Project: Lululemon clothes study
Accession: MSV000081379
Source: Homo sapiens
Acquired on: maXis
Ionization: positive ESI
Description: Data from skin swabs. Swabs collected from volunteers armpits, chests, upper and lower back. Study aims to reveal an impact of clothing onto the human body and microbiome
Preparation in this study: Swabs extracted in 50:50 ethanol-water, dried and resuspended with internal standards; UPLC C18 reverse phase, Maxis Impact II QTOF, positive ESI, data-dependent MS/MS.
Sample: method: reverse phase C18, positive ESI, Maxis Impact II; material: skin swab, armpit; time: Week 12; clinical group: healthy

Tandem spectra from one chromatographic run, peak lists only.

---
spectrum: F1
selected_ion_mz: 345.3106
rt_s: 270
data:
  240.2334: 100
  345.3094: 55
  343.1550: 11
  311.2409: 8
  139.1095: 8
  214.1043: 8
  311.2175: 7
  163.0801: 7
  335.1234: 7
  280.1937: 7
  207.1306: 6
  241.2353: 6
  328.2325: 6
  111.0432: 6
  309.2113: 6
  157.1170: 6
  191.1129: 6
  235.1133: 6
  269.0494: 6
  97.0978: 5
  223.1318: 5
  295.2174: 5
  343.2251: 5
  209.1129: 5
  189.0345: 5
  281.2147: 5
  153.0878: 5
  307.1753: 5
  260.1863: 5
  327.2091: 4
  206.1229: 4
  291.1902: 4
  308.1918: 4
  330.2307: 4
  163.1153: 4
  173.1149: 4

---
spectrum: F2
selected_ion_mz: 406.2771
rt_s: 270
data:
  371.2377: 100
  350.1815: 98
  372.2642: 83
  229.1452: 81
  174.0831: 58
  342.1450: 56
  94.0316: 55
  370.2995: 55
  230.1501: 53
  369.2349: 53
  120.0845: 52
  85.0308: 50
  99.0681: 50
  222.1779: 50
  305.1125: 50
  406.2729: 50
  169.1032: 48
  233.0900: 48
  345.0908: 48
  386.2688: 48
  189.1276: 47
  241.2360: 47
  111.0810: 45
  183.0695: 45
  95.0851: 44
  161.0970: 44
  201.1300: 44
  269.1082: 44
  227.0728: 42
  233.1204: 42
  384.1186: 42
  267.2070: 41
  372.2312: 41
  133.0986: 39
  240.2372: 39
  304.0836: 39

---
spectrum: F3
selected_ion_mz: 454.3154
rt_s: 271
data:
  454.3141: 100
  87.0459: 8
  187.1032: 7
  165.1279: 7
  283.1241: 7
  248.1284: 6
  439.2367: 6
  85.0196: 6
  119.0838: 6
  181.1213: 6
  164.0446: 6
  195.0739: 6
  215.1775: 6
  145.0515: 6
  452.2759: 6
  109.0982: 5
  123.1170: 5
  265.1570: 5
  133.0960: 5
  139.0333: 5
  175.1089: 5
  213.1102: 5
  428.2058: 5
  437.2248: 5
  403.2488: 5
  403.3152: 5
  91.0437: 5
  132.0939: 5
  144.1015: 5
  177.1228: 5
  214.1125: 5
  227.1353: 5
  245.1459: 5
  273.1804: 5
  275.2018: 5
  277.1776: 5

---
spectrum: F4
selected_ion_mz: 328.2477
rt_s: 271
data:
  311.2215: 100
  167.1032: 98
  271.1873: 94
  130.0510: 88
  293.2135: 86
  167.1429: 73
  295.2030: 71
  226.1249: 69
  93.0704: 67
  144.1021: 67
  309.2347: 67
  123.0462: 65
  163.1515: 65
  96.0524: 63
  275.1938: 63
  107.0850: 59
  140.1038: 59
  239.0745: 59
  324.9279: 59
  99.0798: 57
  112.0441: 57
  207.1415: 57
  240.2399: 57
  95.0868: 55
  125.0959: 55
  192.1407: 55
  241.0709: 55
  85.0618: 53
  155.1037: 53
  175.1438: 53
  193.1192: 53
  133.0868: 51
  185.1199: 51
  187.1004: 51
  208.1804: 51
  164.1492: 49

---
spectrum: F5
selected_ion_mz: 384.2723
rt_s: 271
data:
  384.2711: 100
  150.0644: 19
  99.0500: 18
  187.0650: 17
  251.1711: 17
  113.0582: 16
  185.0495: 16
  239.1299: 16
  129.0582: 15
  367.2177: 15
  310.2958: 15
  83.0498: 14
  203.1255: 14
  221.1485: 14
  325.2044: 14
  211.1765: 13
  109.1052: 13
  164.1508: 13
  273.1837: 13
  179.1748: 12
  275.7373: 12
  282.3405: 12
  338.2066: 12
  163.1531: 12
  184.0836: 12
  267.1054: 12
  107.0852: 11
  133.0891: 11
  159.0708: 11
  225.1677: 11
  241.0740: 11
  282.2226: 11
  382.2192: 11
  95.0538: 11
  139.1061: 11
  207.1652: 11

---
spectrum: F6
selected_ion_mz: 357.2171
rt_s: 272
data:
  219.1740: 100
  139.0471: 25
  160.0937: 18
  203.1470: 16
  292.6797: 14
  161.1371: 12
  178.0596: 12
  225.0810: 12
  291.1996: 11
  167.1171: 11
  115.0746: 11
  125.1004: 10
  153.0948: 10
  311.1628: 10
  137.0934: 10
  257.0695: 10
  341.2238: 10
  339.2267: 10
  247.0254: 9
  181.0939: 9
  200.0774: 9
  81.0671: 9
  114.0918: 9
  130.0487: 9
  140.0354: 9
  337.2404: 9
  162.1321: 8
  269.0553: 8
  296.1344: 8
  147.0738: 8
  155.1444: 8
  159.0883: 8
  170.1091: 8
  286.2187: 8
  151.0785: 8
  203.1227: 8

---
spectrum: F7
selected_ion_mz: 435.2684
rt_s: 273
data:
  435.2703: 100
  433.2506: 18
  227.1255: 14
  399.2446: 10
  333.1968: 8
  143.1039: 8
  417.2124: 7
  230.0619: 6
  135.1139: 6
  141.0222: 6
  183.1013: 6
  252.1094: 6
  300.2162: 6
  345.1491: 6
  401.2288: 6
  402.2176: 6
  135.0699: 6
  307.1605: 6
  164.0216: 6
  227.1532: 6
  275.1390: 6
  330.2118: 6
  372.2056: 6
  155.0799: 6
  166.0966: 6
  227.0692: 6
  319.1828: 6
  97.0759: 5
  325.1505: 5
  337.1490: 5
  190.0951: 5
  217.1069: 5
  268.1447: 5
  181.0510: 5
  201.1605: 5
  245.1250: 5

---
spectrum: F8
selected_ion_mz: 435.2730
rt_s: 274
data:
  435.2717: 100
  399.2287: 30
  227.1282: 17
  415.2393: 16
  267.1226: 15
  145.0622: 15
  208.1380: 15
  379.1742: 15
  107.0835: 14
  171.0981: 14
  217.1135: 14
  374.0765: 14
  95.0841: 13
  149.0955: 13
  202.1369: 13
  363.2669: 13
  223.1380: 12
  289.1110: 12
  297.0923: 12
  109.0877: 12
  125.0941: 12
  143.0353: 12
  181.0838: 12
  245.1424: 12
  417.1772: 11
  163.0723: 11
  181.0597: 11
  197.1480: 11
  275.1565: 11
  280.2606: 11
  351.1924: 11
  415.9254: 11
  113.0629: 10
  127.1068: 10
  229.1481: 10
  202.1114: 10

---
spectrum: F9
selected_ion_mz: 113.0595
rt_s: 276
data:
  113.0610: 100
  113.0397: 9
  112.9847: 6
  112.8683: 5

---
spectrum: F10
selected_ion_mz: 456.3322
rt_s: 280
data:
  456.3286: 100
  254.2178: 13
  439.2645: 12
  271.1661: 10
  253.2142: 8
  155.0998: 8
  355.3011: 8
  131.1024: 8
  119.0912: 7
  109.1019: 7
  227.1263: 7
  99.0798: 6
  165.0896: 6
  181.0940: 6
  289.1948: 6
  109.0624: 6
  145.1025: 6
  223.1313: 6
  245.1542: 6
  406.2739: 6
  121.1055: 6
  261.1568: 6
  441.2653: 6
  122.1092: 5
  125.0960: 5
  133.1007: 5
  253.1405: 5
  221.1545: 5
  289.1474: 5
  385.2701: 5
  235.2044: 5
  241.1978: 5
  277.2109: 5
  354.2471: 5
  179.0656: 5
  189.1214: 5

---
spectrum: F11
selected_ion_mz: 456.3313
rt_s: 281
data:
  456.3342: 100
  227.1270: 13
  127.1113: 13
  121.0965: 10
  254.2206: 9
  122.1074: 9
  437.2756: 8
  253.2130: 8
  253.1421: 8
  283.1588: 7
  454.3153: 7
  189.1250: 7
  145.0468: 7
  171.1241: 7
  453.2393: 7
  209.1592: 7
  361.2580: 7
  152.1138: 7
  454.3423: 7
  231.1423: 6
  162.1098: 6
  167.0817: 6
  181.1079: 6
  209.1131: 6
  95.0871: 6
  286.1557: 6
  299.1485: 6
  125.0562: 6
  134.1024: 6
  97.0979: 5
  283.1117: 5
  99.0796: 5
  107.0870: 5
  227.0940: 5
  233.1693: 5
  141.0960: 5

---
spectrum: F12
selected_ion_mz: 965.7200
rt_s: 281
data:
  240.2327: 100
  343.2957: 31
  685.5812: 28
  241.2338: 12
  686.5901: 10
  344.3075: 8
  278.1741: 6
  126.0537: 4
  370.0048: 4
  423.2271: 4
  699.3621: 4
  219.1017: 4
  385.1774: 4
  685.6891: 4
  687.5905: 4
  164.0834: 4
  374.2575: 4
  219.0722: 4
  365.2734: 4
  384.1892: 4
  345.3131: 3
  581.1166: 3
  762.2612: 3
  491.2594: 3
  425.1262: 3
  537.2674: 3
  209.0814: 3
  520.3328: 3
  665.3685: 3
  359.1867: 3
  509.2357: 3
  518.3223: 3
  569.3383: 3
  223.0695: 3
  386.2495: 3
  493.1858: 3

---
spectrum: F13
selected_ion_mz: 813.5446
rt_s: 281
data:
  240.2314: 100
  343.2970: 63
  344.2993: 26
  241.2343: 16
  285.2860: 12
  342.2632: 9
  635.2850: 8
  75.9108: 7
  531.3843: 7
  283.1888: 7
  169.1215: 6
  207.0878: 6
  351.2238: 6
  259.0699: 6
  297.1609: 6
  344.2642: 6
  243.2627: 6
  251.1593: 5
  266.2510: 5
  307.2593: 5
  685.2772: 5
  783.3815: 5
  142.0937: 5
  269.0791: 5
  339.1973: 5
  501.2585: 5
  355.1595: 5
  378.2673: 5
  383.1750: 5
  390.1335: 5
  477.2884: 5
  530.3106: 5
  625.3156: 5
  175.1464: 5
  301.2879: 5
  312.2257: 5

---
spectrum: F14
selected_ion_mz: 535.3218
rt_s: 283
data:
  518.3159: 100
  533.3124: 79
  184.0763: 54
  535.3217: 40
  333.2027: 40
  419.2362: 35
  163.0931: 24
  379.1754: 24
  193.1205: 24
  213.1126: 24
  447.3961: 24
  147.1159: 23
  149.0959: 23
  501.3170: 23
  109.1005: 22
  303.1931: 22
  378.2607: 22
  391.2133: 22
  240.2351: 22
  499.3126: 22
  221.1292: 21
  320.1339: 21
  177.0587: 21
  218.1218: 21
  369.1675: 21
  183.1053: 20
  183.8363: 20
  335.1874: 20
  533.2458: 20
  309.1670: 19
  345.1884: 19
  355.1532: 19
  461.2667: 19
  251.1065: 19
  313.1458: 19
  344.1901: 19

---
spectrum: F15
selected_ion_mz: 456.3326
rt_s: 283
data:
  456.3335: 100
  245.1359: 22
  441.2539: 17
  454.3208: 17
  271.1547: 13
  315.6808: 12
  171.0880: 12
  99.0823: 11
  144.0989: 11
  454.2710: 11
  149.0544: 10
  310.2062: 10
  93.0726: 9
  439.2401: 9
  453.2444: 9
  149.1031: 9
  437.2473: 9
  217.1925: 9
  277.1769: 9
  295.2041: 9
  253.3074: 9
  137.0895: 8
  161.0394: 8
  390.2523: 8
  121.1040: 8
  255.2859: 8
  437.2876: 8
  217.1697: 8
  439.2673: 8
  226.0812: 7
  277.2173: 7
  97.0647: 7
  251.1756: 7
  253.0856: 7
  278.2145: 7
  420.3364: 7

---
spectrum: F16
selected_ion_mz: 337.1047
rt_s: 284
data:
  337.1090: 100
  335.2150: 42
  304.1470: 31
  152.0968: 30
  93.0342: 28
  335.1990: 26
  273.1719: 25
  185.1371: 24
  199.1078: 24
  121.0974: 23
  198.1002: 22
  107.0817: 21
  165.1288: 21
  267.1264: 21
  335.1821: 20
  83.0720: 19
  222.1518: 19
  263.1314: 19
  321.1606: 19
  149.0958: 18
  175.1099: 18
  193.1202: 18
  265.1349: 18
  283.1658: 18
  319.2149: 18
  167.1052: 16
  209.1394: 15
  299.1973: 15
  261.2321: 14
  307.1168: 14
  205.0099: 13
  277.1858: 12
  123.8346: 10
  123.1242: 9
  301.2228: 6
  300.1971: 5

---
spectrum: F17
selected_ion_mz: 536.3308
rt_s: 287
data:
  536.3256: 100
  184.0723: 93
  534.3254: 85
  518.3242: 56
  219.0751: 55
  533.3204: 55
  161.1275: 51
  533.3887: 49
  517.3165: 48
  101.0503: 45
  181.0864: 45
  307.1476: 45
  309.2088: 44
  373.2372: 44
  175.1516: 42
  222.0890: 42
  235.2050: 42
  238.1462: 42
  267.1551: 42
  391.2592: 42
  167.0632: 41
  420.2556: 41
  205.1606: 40
  278.1841: 40
  381.2127: 40
  207.1393: 38
  445.2825: 38
  521.2675: 38
  227.1090: 37
  258.1219: 37
  415.3163: 37
  517.6786: 37
  173.0993: 36
  263.1276: 36
  291.1632: 36
  116.0769: 34

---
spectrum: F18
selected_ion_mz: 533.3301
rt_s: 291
data:
  515.3210: 100
  373.2203: 90
  129.0900: 64
  184.0717: 62
  374.2230: 62
  345.2249: 58
  531.3010: 55
  189.1143: 51
  517.3245: 45
  227.1289: 43
  337.0981: 43
  369.2253: 41
  359.2368: 40
  209.1154: 38
  217.1413: 38
  93.0722: 37
  495.3273: 33
  518.3284: 33
  519.3234: 33
  286.1987: 32
  209.1454: 31
  250.1277: 31
  494.3704: 31
  259.1461: 30
  95.0461: 30
  514.2123: 29
  175.0958: 28
  363.2431: 28
  221.0894: 27
  245.1400: 27
  289.1373: 27
  319.1830: 27
  477.3267: 27
  97.0996: 26
  181.1155: 26
  213.1259: 26

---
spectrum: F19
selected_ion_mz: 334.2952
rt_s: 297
data:
  334.2923: 100
  149.0622: 22
  316.2834: 19
  298.2448: 13
  93.0833: 13
  167.0673: 12
  203.1248: 12
  273.2263: 12
  251.2555: 12
  90.0533: 11
  98.9843: 11
  223.1335: 11
  271.1425: 11
  282.2727: 11
  135.1181: 11
  181.0424: 11
  109.1030: 10
  171.0917: 10
  274.1843: 10
  325.1674: 10
  190.1165: 10
  117.0695: 10
  181.1255: 10
  298.2833: 9
  313.1568: 9
  315.2042: 9
  95.0729: 9
  172.1144: 9
  299.2188: 9
  155.1091: 9
  221.1300: 9
  317.3043: 9
  97.0619: 8
  163.1118: 8
  296.0409: 8
  161.0910: 8

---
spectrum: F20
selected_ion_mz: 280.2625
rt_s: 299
data:
  280.2590: 100
  96.0895: 19
  248.2287: 19
  145.0952: 18
  191.1068: 17
  260.2418: 17
  261.1855: 16
  264.1960: 16
  113.0582: 15
  131.0636: 15
  262.2003: 15
  95.0828: 15
  109.0686: 14
  278.2452: 14
  109.0995: 14
  205.1998: 12
  235.1064: 12
  111.0743: 12
  111.1163: 12
  246.1871: 12
  235.2286: 11
  128.0713: 10
  161.1319: 10
  101.0619: 9
  274.7459: 8
  263.2042: 8
  228.0665: 7
  217.1596: 6

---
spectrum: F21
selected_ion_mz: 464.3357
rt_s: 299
data:
  464.3362: 100
  275.1587: 17
  121.0976: 14
  171.0688: 14
  184.0754: 14
  308.1245: 14
  133.0936: 13
  209.2592: 13
  105.0721: 12
  175.1484: 12
  245.0978: 12
  111.0429: 11
  161.1648: 11
  85.0287: 11
  95.0827: 11
  163.1047: 11
  447.1897: 11
  164.1491: 11
  229.0480: 11
  355.1920: 11
  449.3538: 11
  167.1608: 10
  437.2697: 10
  237.1537: 10
  107.0854: 10
  200.0716: 10
  207.1357: 10
  149.1289: 9
  212.1151: 9
  225.1466: 9
  233.0711: 9
  349.1861: 9
  447.2770: 9
  182.0814: 9
  235.1248: 9
  319.1810: 9

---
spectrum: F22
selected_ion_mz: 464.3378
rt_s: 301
data:
  464.3359: 100
  145.1029: 20
  95.0910: 20
  107.0876: 18
  373.2332: 17
  448.2921: 17
  211.0959: 17
  158.1007: 16
  162.1123: 16
  309.1751: 16
  123.1151: 16
  175.1101: 16
  219.1694: 16
  231.1392: 16
  265.1407: 16
  85.0290: 15
  109.1022: 15
  155.1126: 15
  209.0929: 15
  255.1676: 15
  256.1738: 15
  307.2033: 15
  85.0639: 15
  173.1254: 15
  231.2210: 15
  281.2649: 15
  317.2460: 15
  167.9115: 14
  283.1786: 14
  462.3404: 14
  95.0463: 13
  184.0733: 13
  225.0339: 13
  226.0986: 13
  382.3177: 13
  431.3034: 13

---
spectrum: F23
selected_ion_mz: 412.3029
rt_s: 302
data:
  412.3056: 100
  118.0427: 14
  119.1089: 11
  95.0845: 11
  93.0705: 10
  267.1584: 10
  125.0986: 10
  119.0872: 9
  143.1211: 9
  279.2347: 9
  119.0372: 9
  91.0546: 8
  204.1209: 8
  237.1485: 8
  127.0754: 8
  209.1131: 8
  141.1078: 8
  295.2006: 8
  298.1917: 8
  351.2186: 8
  137.0985: 7
  179.1061: 7
  173.1334: 7
  227.1240: 7
  276.2411: 7
  367.2480: 7
  396.2940: 7
  410.1862: 7
  215.1811: 7
  379.2789: 7
  409.4242: 7
  150.1015: 7
  377.2725: 7
  216.1521: 6
  295.0398: 6
  393.2709: 6

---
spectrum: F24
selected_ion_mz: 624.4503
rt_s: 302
data:
  316.2841: 100
  621.4185: 46
  622.4197: 28
  622.0242: 23
  308.1641: 18
  227.1259: 17
  280.2600: 17
  317.2899: 14
  189.1141: 14
  608.4050: 14
  622.3610: 14
  251.1310: 13
  276.9432: 13
  227.1630: 12
  251.2541: 12
  277.2118: 12
  383.1984: 12
  375.3062: 12
  573.3798: 11
  264.1333: 11
  273.1583: 11
  427.2888: 11
  193.1209: 11
  229.9223: 11
  283.1329: 11
  319.1182: 11
  363.2137: 11
  396.2821: 11
  621.3181: 11
  195.1059: 10
  205.0979: 10
  281.2116: 10
  385.2087: 10
  391.1648: 10
  395.9769: 10
  436.2393: 10

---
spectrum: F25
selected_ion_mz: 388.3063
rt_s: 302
data:
  388.3069: 100
  191.1774: 9
  145.0526: 7
  149.1320: 7
  225.1116: 6
  227.1000: 6
  327.2161: 6
  157.1207: 6
  257.1398: 6
  183.1828: 5
  351.1178: 5
  139.1136: 5
  123.1130: 5
  85.0548: 5
  173.1308: 5
  355.2046: 5
  85.0283: 5
  121.1038: 5
  163.1078: 5
  275.1565: 5
  369.2505: 4
  132.0692: 4
  187.0902: 4
  227.1480: 4
  353.2481: 4
  369.1319: 4
  166.0972: 4
  197.1200: 4
  276.2146: 4
  329.2237: 4
  85.0988: 4
  109.0669: 4
  111.0832: 4
  183.1397: 4
  227.1210: 4
  267.1909: 4

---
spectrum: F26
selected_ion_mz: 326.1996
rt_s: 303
data:
  183.1737: 100
  201.1855: 46
  326.1977: 39
  194.1211: 34
  307.1995: 32
  165.0894: 32
  245.2294: 31
  155.1089: 30
  99.0403: 29
  104.0916: 29
  173.0964: 29
  181.1210: 29
  291.1594: 28
  233.1294: 26
  109.0991: 25
  225.1501: 25
  273.1381: 24
  164.0781: 23
  189.0974: 23
  141.0863: 22
  291.2189: 22
  123.0796: 21
  135.0818: 21
  137.0587: 21
  284.1946: 21
  309.1643: 21
  179.1085: 20
  310.2613: 20
  134.0699: 18
  175.1514: 18
  151.0739: 18
  291.1934: 18
  309.2014: 18
  310.2086: 18
  133.0985: 17
  215.1720: 17

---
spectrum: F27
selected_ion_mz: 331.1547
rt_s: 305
data:
  148.9880: 100
  331.1548: 34
  166.9995: 23
  315.2156: 23
  150.9823: 16
  143.1090: 11
  264.2689: 11
  217.0868: 10
  93.0665: 9
  99.0740: 9
  148.9578: 9
  203.0607: 9
  277.2114: 8
  186.1188: 8
  329.2434: 8
  155.1075: 8
  311.2159: 8
  329.2036: 8
  267.1353: 7
  316.2852: 7
  149.0175: 7
  181.1157: 7
  314.2379: 7
  243.1693: 7
  313.2326: 7
  252.2016: 6
  294.2087: 6
  169.0022: 6
  185.1230: 6
  232.1241: 6
  149.0540: 5
  149.9891: 5
  312.1866: 5
  119.0871: 4
  150.0598: 4
  293.2190: 4

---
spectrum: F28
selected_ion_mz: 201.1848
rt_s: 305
data:
  201.1823: 100
  97.0644: 34
  107.0855: 25
  160.1429: 23
  153.0163: 21
  173.1174: 21
  89.0596: 20
  112.0802: 18
  183.1799: 13

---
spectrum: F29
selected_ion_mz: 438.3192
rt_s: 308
data:
  438.3209: 100
  157.1031: 14
  97.0654: 11
  100.0836: 11
  436.2619: 11
  295.1935: 11
  95.0870: 11
  201.1582: 10
  215.1780: 10
  252.1353: 10
  183.0992: 10
  338.3089: 10
  421.2537: 10
  422.3342: 10
  113.0960: 9
  97.0291: 9
  160.0976: 9
  227.1228: 9
  325.2232: 9
  111.0815: 9
  436.2973: 9
  181.1051: 8
  91.0583: 8
  144.1066: 8
  148.1218: 8
  209.1562: 8
  218.1328: 8
  419.2744: 8
  123.1062: 7
  154.1591: 7
  179.1403: 7
  213.1583: 7
  247.1356: 7
  265.0823: 7
  403.2818: 7
  85.0281: 7

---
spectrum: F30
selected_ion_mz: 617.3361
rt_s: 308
data:
  183.1742: 100
  184.1782: 13
  309.1721: 12
  109.1011: 10
  95.0859: 9
  245.1367: 8
  291.1651: 7
  165.1667: 5
  599.3441: 5
  599.4193: 5
  202.1933: 5
  292.1561: 5
  311.2187: 5
  141.8681: 4
  579.3191: 4
  142.0580: 4
  185.1773: 4
  243.1228: 4
  99.0463: 4
  184.1492: 4
  193.1169: 4
  283.1919: 4
  581.3313: 4
  203.1431: 4
  583.3411: 4
  107.0876: 4
  135.0819: 4
  209.1130: 4
  299.1290: 4
  541.2951: 4
  95.1220: 4
  175.0751: 4
  191.1019: 4
  334.8574: 4
  467.2261: 4
  164.1114: 4

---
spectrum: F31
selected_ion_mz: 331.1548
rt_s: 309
data:
  294.2813: 100
  148.9859: 95
  331.1547: 95
  166.9966: 42
  264.2641: 41
  311.2107: 26
  149.0588: 24
  312.2777: 24
  150.9873: 24
  292.2648: 22
  94.9530: 21
  107.0463: 21
  183.1772: 19
  148.8497: 18
  294.2277: 18
  267.1971: 18
  86.0586: 17
  279.2310: 17
  149.9892: 16
  278.2534: 16
  288.0989: 16
  150.9686: 16
  231.0693: 16
  295.2788: 16
  313.2007: 16
  127.1156: 15
  296.2892: 15
  316.2036: 15
  191.1458: 14
  176.1412: 14
  201.1891: 14
  247.2419: 14
  252.2616: 14
  266.1986: 14
  296.8791: 14
  297.2463: 14

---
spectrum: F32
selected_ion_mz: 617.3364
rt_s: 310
data:
  183.1741: 100
  184.1775: 23
  109.1004: 12
  581.3289: 8
  291.1601: 8
  155.1027: 7
  95.0847: 6
  309.1704: 6
  417.2625: 6
  430.2550: 6
  311.2140: 5
  121.0643: 5
  125.1083: 5
  351.2259: 5
  615.3411: 4
  413.2368: 4
  599.3438: 4
  113.1348: 4
  139.0760: 4
  152.0818: 4
  161.1098: 4
  184.0652: 4
  184.1512: 4
  310.1753: 4
  109.0336: 4
  111.1146: 4
  123.1151: 4
  205.1121: 4
  356.1772: 4
  395.2162: 4
  426.2108: 4
  601.4056: 4
  115.1112: 4
  292.1733: 4
  299.1726: 4
  412.2699: 4

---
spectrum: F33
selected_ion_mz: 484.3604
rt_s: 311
data:
  484.3628: 100
  167.1022: 30
  227.0939: 25
  181.1454: 21
  119.0872: 20
  96.0918: 19
  123.1173: 19
  221.1166: 19
  278.1856: 17
  295.1906: 17
  469.3274: 17
  465.2534: 17
  481.3299: 17
  135.1120: 16
  173.1333: 16
  464.3166: 16
  239.1306: 15
  267.1518: 15
  482.2603: 15
  105.0632: 15
  133.1006: 15
  137.0962: 15
  187.1119: 15
  235.1531: 15
  245.2253: 15
  95.0862: 14
  183.1747: 14
  446.2552: 14
  165.0900: 14
  241.1273: 14
  277.2117: 14
  330.2852: 14
  127.0686: 13
  149.0565: 13
  347.1902: 13
  381.2943: 13

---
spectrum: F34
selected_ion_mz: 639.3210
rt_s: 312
data:
  331.1548: 100
  148.9899: 71
  330.3018: 56
  332.1484: 28
  639.3268: 25
  338.1132: 21
  177.1211: 20
  331.3059: 20
  267.1231: 18
  312.2943: 18
  91.0548: 17
  276.9670: 17
  480.2306: 17
  327.2276: 16
  461.2288: 16
  495.0947: 16
  179.1038: 15
  191.1355: 15
  242.1215: 15
  330.1412: 15
  331.2530: 15
  255.1364: 14
  634.4684: 14
  149.9871: 14
  166.9959: 14
  225.1390: 14
  291.1298: 14
  301.2194: 14
  449.3058: 14
  125.0632: 13
  151.1160: 13
  199.0937: 13
  209.1567: 13
  261.1517: 13
  440.2925: 13
  535.2347: 13

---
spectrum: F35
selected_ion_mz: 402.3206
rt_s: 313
data:
  402.3209: 100
  298.2711: 24
  167.1412: 11
  255.1650: 10
  143.1023: 10
  227.1245: 9
  325.2422: 8
  144.0789: 8
  246.1230: 8
  181.1619: 8
  224.0854: 8
  249.1220: 7
  85.0283: 7
  299.2731: 7
  197.1120: 7
  245.1336: 7
  257.1475: 7
  399.1054: 7
  365.1489: 6
  366.1237: 6
  383.1467: 6
  256.1011: 6
  400.2811: 6
  205.1982: 6
  239.1250: 6
  336.2884: 6
  260.1518: 6
  201.0345: 5
  385.1039: 5
  235.2086: 5
  324.2479: 5
  347.1258: 5
  385.1547: 5
  235.0010: 5
  365.1185: 5
  296.8458: 5

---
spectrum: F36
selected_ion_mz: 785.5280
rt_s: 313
data:
  268.2639: 100
  371.3275: 68
  372.3295: 25
  269.2676: 14
  414.3222: 11
  370.2933: 6
  371.2542: 4
  415.3281: 4
  349.2142: 3
  85.0200: 2
  371.1786: 2
  373.3358: 2
  105.0410: 2
  275.2033: 2
  217.1932: 2
  372.4536: 2
  769.4217: 2
  338.2780: 2
  129.0928: 2
  368.2839: 2
  374.3253: 2
  383.2459: 2
  414.2262: 2
  416.3324: 2
  418.3137: 2
  596.3385: 2
  782.4443: 2
  484.2759: 2
  205.1297: 2
  387.7425: 2
  389.2223: 2
  544.3311: 2
  767.4398: 2
  390.2956: 2
  393.3230: 2
  471.3128: 2

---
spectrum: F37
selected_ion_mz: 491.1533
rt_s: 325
data:
  334.0976: 100
  105.0329: 17
  149.0588: 16
  475.1042: 14
  335.0990: 11
  267.0502: 8
  371.0782: 7
  389.0927: 6
  476.1097: 6
  150.0651: 5
  285.0633: 5
  197.0089: 4
  178.9981: 4
  160.9879: 4
  336.0908: 3
  215.0195: 3
  249.0501: 3
  283.0239: 3
  106.0340: 3
  184.0811: 3
  489.3404: 3
  273.0775: 3
  306.1983: 3
  475.3123: 2
  105.0834: 2
  488.3249: 2
  223.0363: 2
  335.1631: 2
  436.2674: 2
  489.0801: 2
  167.1470: 2
  199.0178: 2
  322.1878: 2
  268.0569: 2
  273.7043: 2
  471.3453: 2

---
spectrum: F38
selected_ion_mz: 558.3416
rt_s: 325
data:
  244.2253: 100
  245.2299: 16
  245.1325: 11
  195.1394: 10
  523.3113: 10
  537.3400: 10
  131.1025: 9
  169.1030: 9
  141.0933: 9
  247.1290: 9
  521.3315: 9
  143.1062: 8
  221.1132: 8
  242.1090: 8
  278.2001: 8
  189.1082: 8
  272.1579: 8
  503.3242: 8
  555.3773: 8
  96.0935: 7
  263.1733: 7
  111.0766: 7
  190.1530: 7
  223.2178: 7
  245.0670: 7
  268.1874: 7
  357.2146: 7
  543.3162: 7
  556.3614: 7
  165.1255: 7
  183.1745: 7
  251.1998: 7
  307.1678: 7
  479.3195: 7
  543.4045: 7
  101.0601: 7

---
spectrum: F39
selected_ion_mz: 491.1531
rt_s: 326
data:
  334.1009: 100
  475.1015: 39
  105.0316: 32
  273.0758: 29
  149.0606: 26
  488.3214: 25
  453.3296: 22
  184.0787: 21
  91.0554: 20
  150.0619: 20
  335.0997: 19
  476.0951: 19
  267.0550: 18
  371.0843: 18
  422.1583: 17
  470.2530: 17
  354.0681: 16
  212.1013: 16
  261.0674: 16
  286.1825: 16
  413.2975: 16
  95.0909: 15
  332.1517: 15
  417.2665: 15
  147.1153: 14
  171.1189: 14
  336.0904: 14
  153.0903: 14
  155.1151: 14
  157.0982: 14
  235.1653: 14
  477.0908: 14
  179.0013: 13
  209.1591: 13
  249.0460: 13
  335.1819: 13

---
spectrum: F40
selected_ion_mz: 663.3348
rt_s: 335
data:
  663.3353: 100
  437.2187: 20
  475.2193: 16
  349.2049: 15
  481.3133: 13
  348.2677: 12
  358.3443: 12
  193.0832: 11
  391.2896: 11
  660.3848: 11
  360.7043: 10
  661.3962: 10
  411.2906: 10
  217.1245: 10
  431.2318: 10
  97.0504: 9
  286.2996: 9
  475.3138: 9
  121.0990: 9
  171.1027: 9
  181.1261: 9
  197.1305: 9
  341.1723: 9
  378.2466: 9
  109.0977: 9
  261.2147: 9
  334.1645: 9
  379.2027: 9
  407.2176: 9
  81.0689: 8
  241.1606: 8
  307.1711: 8
  311.1804: 8
  330.1793: 8
  333.2041: 8
  365.2755: 8
